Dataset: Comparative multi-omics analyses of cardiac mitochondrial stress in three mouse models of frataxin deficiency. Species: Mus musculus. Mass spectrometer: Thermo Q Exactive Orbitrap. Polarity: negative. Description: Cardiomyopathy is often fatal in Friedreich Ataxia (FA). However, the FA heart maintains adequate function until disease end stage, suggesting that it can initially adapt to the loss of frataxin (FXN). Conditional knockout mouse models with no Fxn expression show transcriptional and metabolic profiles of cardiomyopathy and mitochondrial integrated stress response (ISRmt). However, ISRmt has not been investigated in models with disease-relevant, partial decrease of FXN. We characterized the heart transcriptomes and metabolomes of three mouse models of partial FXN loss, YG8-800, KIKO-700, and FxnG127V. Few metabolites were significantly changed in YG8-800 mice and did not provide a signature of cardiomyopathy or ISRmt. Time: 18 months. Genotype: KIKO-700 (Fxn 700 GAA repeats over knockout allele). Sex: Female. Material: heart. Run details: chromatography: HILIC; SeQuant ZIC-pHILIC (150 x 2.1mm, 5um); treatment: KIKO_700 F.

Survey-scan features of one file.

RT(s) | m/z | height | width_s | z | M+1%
8 | 148.970 | 1.3e4 | 16 | - | -
8 | 174.019 | 1.2e4 | 13 | - | -
9 | 127.998 | 1.6e4 | 41 | - | -
11 | 112.055 | 2.5e4 | 118 | - | -
12 | 156.049 | 1.5e4 | 68 | - | -
12 | 231.051 | 1.3e4 | 8 | - | -
15 | 151.008 | 2.0e4 | 15 | - | -
15 | 94.005 | 1.3e4 | 24 | - | -
17 | 149.946 | 3.5e4 | 31 | - | -
19 | 182.021 | 1.5e4 | 13 | - | -
19 | 76.012 | 1.3e4 | 12 | - | -
19 | 191.021 | 1.2e4 | 17 | - | -
21 | 225.040 | 1.7e4 | 92 | - | -
21 | 177.048 | 1.5e4 | 27 | - | -
24 | 218.046 | 1.3e4 | 11 | - | -
25 | 119.025 | 2.0e4 | 21 | - | -
25 | 207.030 | 1.8e4 | 115 | - | -
25 | 189.040 | 1.5e4 | 54 | - | -
25 | 137.010 | 1.3e4 | 12 | - | -
25 | 183.066 | 1.3e4 | 7 | - | -
26 | 193.025 | 1.8e4 | 40 | - | -
26 | 117.015 | 1.2e4 | 13 | - | -
28 | 242.985 | 1.3e4 | 9 | - | -
32 | 132.057 | 1.3e4 | 20 | - | -
33 | 114.936 | 1.4e5 | 8 | - | -
33 | 110.001 | 4.0e4 | 31 | - | -
34 | 125.900 | 1.7e4 | 36 | - | -
34 | 177.048 | 1.6e4 | 15 | - | -
34 | 303.037 | 1.4e4 | 12 | - | -
34 | 178.998 | 1.3e4 | 13 | - | -
36 | 145.025 | 1.4e4 | 11 | - | -
37 | 159.102 | 1.5e4 | 33 | - | -
37 | 189.019 | 1.4e4 | 19 | - | -
38 | 201.113 | 1.2e4 | 11 | - | -
40 | 109.001 | 5.5e4 | 32 | - | -
40 | 128.031 | 3.2e4 | 23 | - | -
40 | 112.048 | 2.9e4 | 32 | - | -
40 | 151.007 | 2.0e4 | 23 | - | -
40 | 183.077 | 1.4e4 | 32 | - | -
40 | 117.075 | 1.3e4 | 33 | - | -
40 | 151.023 | 1.3e4 | 21 | - | -
41 | 119.025 | 1.8e4 | 17 | - | -
41 | 138.039 | 1.6e4 | 100 | - | -
41 | 148.010 | 1.4e4 | 9 | - | -
41 | 127.034 | 1.2e4 | 23 | - | -
42 | 209.045 | 1.7e4 | 31 | - | -
42 | 191.010 | 1.6e4 | 98 | - | -
42 | 277.144 | 1.3e4 | 67 | - | -
42 | 173.035 | 1.3e4 | 20 | - | -
44 | 128.031 | 3.0e4 | 25 | - | -
44 | 151.008 | 1.7e4 | 55 | - | -
44 | 187.051 | 1.4e4 | 11 | - | -
44 | 162.982 | 1.3e4 | 52 | - | -
45 | 183.066 | 1.6e4 | 17 | - | -
45 | 83.014 | 1.5e4 | 48 | - | -
45 | 177.048 | 1.4e4 | 11 | - | -
45 | 109.942 | 1.3e4 | 27 | - | -
45 | 219.175 | 1.3e4 | 39 | - | -
48 | 224.056 | 1.4e4 | 13 | - | -
48 | 228.051 | 1.4e4 | 15 | - | -
49 | 137.072 | 1.2e4 | 13 | - | -
49 | 177.034 | 1.2e4 | 11 | - | -
50 | 109.006 | 1.0e5 | 5 | - | -
50 | 109.010 | 1.6e4 | 25 | - | -
50 | 193.014 | 1.6e4 | 70 | - | -
50 | 119.025 | 1.5e4 | 9 | - | -
50 | 327.874 | 1.4e4 | 29 | - | -
50 | 154.037 | 1.3e4 | 48 | - | -
50 | 160.025 | 1.3e4 | 44 | - | -
50 | 199.061 | 1.2e4 | 25 | - | -
52 | 172.958 | 1.3e4 | 11 | - | -
56 | 109.001 | 4.1e4 | 27 | - | -
56 | 151.021 | 1.6e4 | 40 | - | -
56 | 113.989 | 1.5e4 | 51 | - | -
56 | 189.019 | 1.2e4 | 11 | - | -
57 | 177.048 | 1.6e4 | 13 | - | -
57 | 116.043 | 1.3e4 | 19 | - | -
58 | 128.031 | 2.6e4 | 23 | - | -
58 | 143.021 | 1.5e4 | 15 | - | -
60 | 148.970 | 1.3e4 | 60 | - | -
61 | 148.010 | 1.5e4 | 16 | - | -
61 | 169.014 | 1.3e4 | 35 | - | -
61 | 135.003 | 1.2e4 | 52 | - | -
62 | 151.021 | 1.5e4 | 49 | - | -
62 | 273.076 | 1.4e4 | 13 | - | -
64 | 119.025 | 1.8e4 | 17 | - | -
64 | 177.048 | 1.6e4 | 5 | - | -
64 | 100.012 | 1.6e4 | 13 | - | -
64 | 239.067 | 1.4e4 | 62 | - | -
65 | 121.041 | 3.9e4 | 20 | - | -
65 | 244.892 | 1.3e4 | 39 | - | -
66 | 128.031 | 2.5e4 | 25 | - | -
66 | 209.045 | 1.6e4 | 11 | - | -
68 | 225.926 | 1.3e4 | 24 | - | -
69 | 125.900 | 1.6e4 | 13 | - | -
69 | 119.025 | 1.4e4 | 12 | - | -
69 | 144.992 | 1.3e4 | 27 | - | -
70 | 121.041 | 2.9e4 | 12 | - | -
72 | 166.993 | 1.4e4 | 48 | - | -
72 | 201.113 | 1.3e4 | 56 | - | -
